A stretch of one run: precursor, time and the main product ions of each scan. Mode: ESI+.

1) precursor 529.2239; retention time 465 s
m/z 125.136 <71>, 132.965 <65>, 133.066 <71>, 137.056 <69>, 161.061 <78>, 167.072 <64>, 179.072 <71>, 183.079 <64>, 207.065 <76>, 225.076 <72>, 226.075 <90>, 227.079 <67>, 283.278 <100>, 375.159 <69>, 401.181 <78>, 460.007 <88>, 465.298 <78>, 509.274 <88>

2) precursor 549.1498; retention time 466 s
m/z 161.061 <50>, 179.073 <55>, 180.055 <26>, 183.063 <28>, 185.082 <100>, 207.062 <27>, 225.073 <82>, 226.087 <39>, 243.085 <27>, 281.136 <33>, 307.082 <26>, 379.207 <38>, 380.230 <28>, 437.226 <36>, 439.216 <31>, 489.318 <55>, 491.330 <28>, 546.382 <43>

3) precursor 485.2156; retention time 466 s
m/z 120.092 <71>, 155.063 <60>, 163.113 <96>, 183.068 <56>, 189.931 <75>, 212.044 <83>, 244.254 <56>, 262.995 <60>, 267.120 <100>, 340.260 <25>, 359.724 <90>, 365.173 <60>, 383.326 <63>, 439.345 <56>, 460.378 <79>, 480.306 <31>, 483.276 <52>, 483.375 <71>

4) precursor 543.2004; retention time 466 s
m/z 135.001 <65>, 136.114 <60>, 149.029 <62>, 160.967 <75>, 179.068 <62>, 190.052 <57>, 193.948 <68>, 225.083 <61>, 270.131 <57>, 311.057 <56>, 331.238 <77>, 349.969 <65>, 370.034 <78>, 431.260 <96>, 443.271 <68>, 526.585 <57>, 540.357 <100>, 541.366 <69>

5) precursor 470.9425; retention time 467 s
m/z 116.054 <68>, 128.145 <9>, 129.149 <8>, 137.025 <5>, 154.964 <6>, 162.040 <6>, 172.115 <100>, 173.119 <18>, 174.114 <9>, 203.180 <7>, 211.100 <5>, 236.033 <6>, 253.969 <6>, 284.021 <9>, 286.040 <7>, 287.146 <5>, 351.106 <6>, 427.215 <6>

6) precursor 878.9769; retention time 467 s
m/z 116.053 <14>, 128.143 <6>, 172.116 <46>, 173.117 <4>, 226.949 <3>, 268.021 <3>, 270.018 <2>, 286.038 <11>, 288.028 <7>, 471.104 <100>, 471.182 <3>, 472.108 <22>, 473.102 <56>, 474.105 <10>, 475.092 <2>, 540.375 <3>

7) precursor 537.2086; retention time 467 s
m/z 109.076 <82>, 153.023 <93>, 158.039 <66>, 162.984 <74>, 187.045 <97>, 197.971 <82>, 217.123 <69>, 265.963 <62>, 282.286 <77>, 331.180 <74>, 355.982 <84>, 369.192 <100>, 371.145 <69>, 402.709 <67>, 403.296 <75>, 454.079 <82>, 515.536 <74>, 535.303 <61>

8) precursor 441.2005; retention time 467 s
m/z 120.990 <47>, 181.051 <33>, 186.015 <53>, 199.031 <49>, 220.975 <43>, 240.856 <38>, 247.803 <40>, 337.951 <76>, 357.154 <42>, 358.378 <71>, 371.168 <51>, 371.675 <36>, 373.153 <79>, 388.271 <61>, 402.186 <50>, 437.478 <39>, 439.240 <49>, 439.333 <100>

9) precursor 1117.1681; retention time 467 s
m/z 116.052 <16>, 128.142 <8>, 172.116 <38>, 173.120 <15>, 243.123 <5>, 270.041 <5>, 286.029 <7>, 380.389 <6>, 412.416 <6>, 412.659 <5>, 422.832 <6>, 471.105 <100>, 472.109 <29>, 473.104 <48>, 474.103 <9>, 475.098 <8>, 569.357 <8>, 643.010 <5>

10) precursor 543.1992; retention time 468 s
m/z 166.124 <76>, 169.092 <50>, 181.987 <57>, 207.057 <54>, 234.103 <51>, 252.870 <52>, 287.078 <49>, 305.146 <54>, 340.029 <55>, 350.382 <50>, 359.834 <48>, 378.193 <63>, 432.234 <91>, 482.395 <57>, 540.366 <100>, 540.838 <62>, 541.422 <67>, 541.494 <85>

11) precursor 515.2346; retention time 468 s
m/z 98.077 <48>, 107.966 <47>, 115.019 <52>, 143.016 <44>, 143.029 <46>, 158.976 <51>, 172.113 <100>, 173.151 <51>, 174.939 <41>, 224.883 <61>, 253.887 <52>, 274.799 <44>, 363.797 <52>, 411.245 <42>, 452.867 <50>, 472.093 <42>, 474.106 <47>, 512.283 <73>

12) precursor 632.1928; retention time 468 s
m/z 133.091 <53>, 149.051 <54>, 170.215 <57>, 174.132 <49>, 176.144 <47>, 188.133 <56>, 215.066 <60>, 223.137 <52>, 226.959 <98>, 262.147 <93>, 293.172 <51>, 301.226 <56>, 308.146 <100>, 349.225 <47>, 369.893 <51>, 596.328 <62>, 598.892 <56>, 630.410 <95>

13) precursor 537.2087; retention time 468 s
m/z 121.101 <49>, 128.949 <46>, 215.092 <49>, 225.044 <100>, 250.873 <54>, 271.280 <47>, 278.128 <66>, 285.061 <63>, 300.328 <43>, 333.800 <52>, 403.184 <53>, 462.417 <42>, 469.354 <45>, 474.452 <47>, 504.331 <63>, 520.704 <47>, 522.386 <57>, 534.975 <63>

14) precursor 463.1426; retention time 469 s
m/z 111.043 <49>, 157.051 <78>, 161.096 <53>, 183.081 <37>, 204.038 <47>, 239.049 <51>, 241.149 <40>, 245.016 <33>, 298.262 <56>, 336.182 <69>, 351.174 <100>, 352.181 <46>, 353.170 <37>, 399.285 <37>, 408.247 <61>, 460.348 <40>, 461.240 <56>, 461.437 <37>

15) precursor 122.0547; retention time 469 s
m/z 95.114 <70>, 105.062 <65>, 106.062 <100>, 106.138 <9>, 107.073 <92>, 120.074 <69>

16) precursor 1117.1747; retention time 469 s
m/z 118.052 <6>, 135.010 <6>, 172.117 <32>, 173.118 <5>, 226.947 <10>, 268.023 <7>, 286.033 <7>, 287.039 <6>, 313.701 <6>, 357.726 <5>, 395.152 <7>, 471.103 <100>, 472.107 <28>, 473.102 <64>, 474.092 <21>, 475.105 <12>, 555.910 <5>, 854.905 <6>

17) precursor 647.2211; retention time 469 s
m/z 121.029 <71>, 137.008 <93>, 158.953 <54>, 171.044 <68>, 201.083 <59>, 346.785 <62>, 347.171 <96>, 365.264 <53>, 371.164 <56>, 392.311 <58>, 393.300 <69>, 474.469 <60>, 484.274 <52>, 535.297 <87>, 537.344 <58>, 590.427 <100>, 611.913 <65>, 645.611 <91>

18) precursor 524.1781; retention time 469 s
m/z 119.047 <59>, 129.993 <92>, 145.066 <71>, 175.147 <70>, 184.894 <100>, 186.993 <51>, 219.036 <68>, 220.104 <64>, 234.118 <51>, 259.944 <53>, 270.281 <58>, 315.180 <65>, 401.176 <51>, 402.213 <55>, 448.443 <50>, 465.327 <59>, 499.609 <48>, 522.604 <86>

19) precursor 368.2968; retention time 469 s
m/z 129.989 <65>, 142.158 <30>, 172.991 <70>, 178.016 <87>, 284.296 <61>, 289.833 <85>, 309.142 <96>, 317.048 <57>, 324.323 <93>, 338.159 <28>, 349.258 <70>, 352.389 <100>

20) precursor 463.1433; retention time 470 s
m/z 111.041 <74>, 113.061 <66>, 128.947 <50>, 141.049 <61>, 165.061 <87>, 179.032 <69>, 184.890 <56>, 208.003 <64>, 230.033 <74>, 257.096 <50>, 280.756 <66>, 289.325 <54>, 319.192 <50>, 330.242 <49>, 351.174 <100>, 352.191 <76>, 391.216 <49>, 460.317 <50>

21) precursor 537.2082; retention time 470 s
m/z 129.987 <100>, 161.028 <54>, 163.113 <58>, 184.890 <64>, 185.885 <60>, 196.085 <37>, 200.869 <44>, 221.976 <46>, 281.290 <50>, 307.147 <63>, 371.183 <38>, 371.218 <68>, 372.227 <40>, 385.166 <53>, 465.306 <53>, 504.961 <37>, 513.246 <60>, 534.193 <38>

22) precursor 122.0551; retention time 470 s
m/z 106.065 <68>, 107.070 <100>, 108.078 <52>

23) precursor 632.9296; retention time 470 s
m/z 95.088 <43>, 101.898 <50>, 151.033 <46>, 158.961 <52>, 169.084 <40>, 208.026 <41>, 226.951 <41>, 248.132 <65>, 267.156 <58>, 310.337 <52>, 329.226 <48>, 353.283 <41>, 460.266 <80>, 564.372 <66>, 609.119 <52>, 630.384 <40>, 631.368 <67>, 631.406 <100>

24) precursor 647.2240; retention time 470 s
m/z 121.016 <44>, 123.008 <31>, 153.004 <100>, 242.918 <33>, 287.103 <40>, 292.795 <33>, 305.142 <31>, 341.119 <32>, 347.208 <35>, 391.300 <44>, 423.176 <32>, 505.368 <44>, 509.408 <32>, 535.319 <35>, 562.834 <42>, 568.426 <40>, 570.447 <42>, 603.400 <40>

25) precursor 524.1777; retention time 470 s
m/z 109.074 <76>, 150.092 <48>, 158.179 <60>, 184.900 <73>, 220.136 <56>, 226.941 <61>, 250.904 <49>, 285.048 <65>, 294.114 <48>, 299.363 <54>, 339.181 <49>, 451.707 <49>, 465.233 <56>, 498.253 <48>, 501.002 <86>, 521.396 <66>, 522.597 <100>, 522.641 <54>

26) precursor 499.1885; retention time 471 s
m/z 98.091 <57>, 100.080 <100>, 116.978 <76>, 128.144 <67>, 138.931 <84>, 158.961 <84>, 184.889 <82>, 200.855 <71>, 238.865 <75>, 307.259 <78>, 331.868 <49>, 340.847 <55>, 369.203 <80>, 465.104 <57>, 472.230 <59>, 480.929 <88>, 496.300 <80>, 497.334 <88>

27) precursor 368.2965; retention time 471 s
m/z 171.114 <71>, 210.926 <73>, 216.921 <88>, 237.069 <59>, 324.315 <90>, 350.434 <73>, 361.731 <73>, 366.371 <100>

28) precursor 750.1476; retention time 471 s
m/z 315.058 <4>, 387.209 <6>, 388.211 <4>, 489.183 <3>, 632.430 <4>, 637.287 <5>, 653.317 <6>, 655.316 <3>, 664.927 <3>, 693.348 <23>, 694.349 <13>, 695.352 <12>, 696.349 <6>, 709.376 <100>, 710.385 <53>, 711.379 <55>, 712.375 <16>, 713.386 <4>

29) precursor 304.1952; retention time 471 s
m/z 109.095 <47>, 148.080 <35>, 158.019 <20>, 180.963 <5>, 184.879 <11>, 199.860 <25>, 205.243 <5>, 212.237 <100>, 213.234 <35>, 213.949 <15>, 275.159 <25>, 288.161 <33>, 290.094 <36>, 302.201 <24>, 302.308 <29>

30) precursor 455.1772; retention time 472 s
m/z 140.960 <67>, 157.102 <73>, 174.786 <8>, 184.890 <100>, 184.988 <68>, 203.805 <83>, 257.294 <71>, 267.003 <43>, 316.861 <63>, 362.693 <44>, 371.160 <54>, 385.159 <76>, 385.194 <48>, 398.283 <22>, 413.285 <32>, 437.165 <56>, 452.494 <40>, 453.284 <87>

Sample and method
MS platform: maXis
Run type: standard
Method: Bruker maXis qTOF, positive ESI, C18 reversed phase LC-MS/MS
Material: natural product library compound MLS001158468
Data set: NIH Natural Products Library
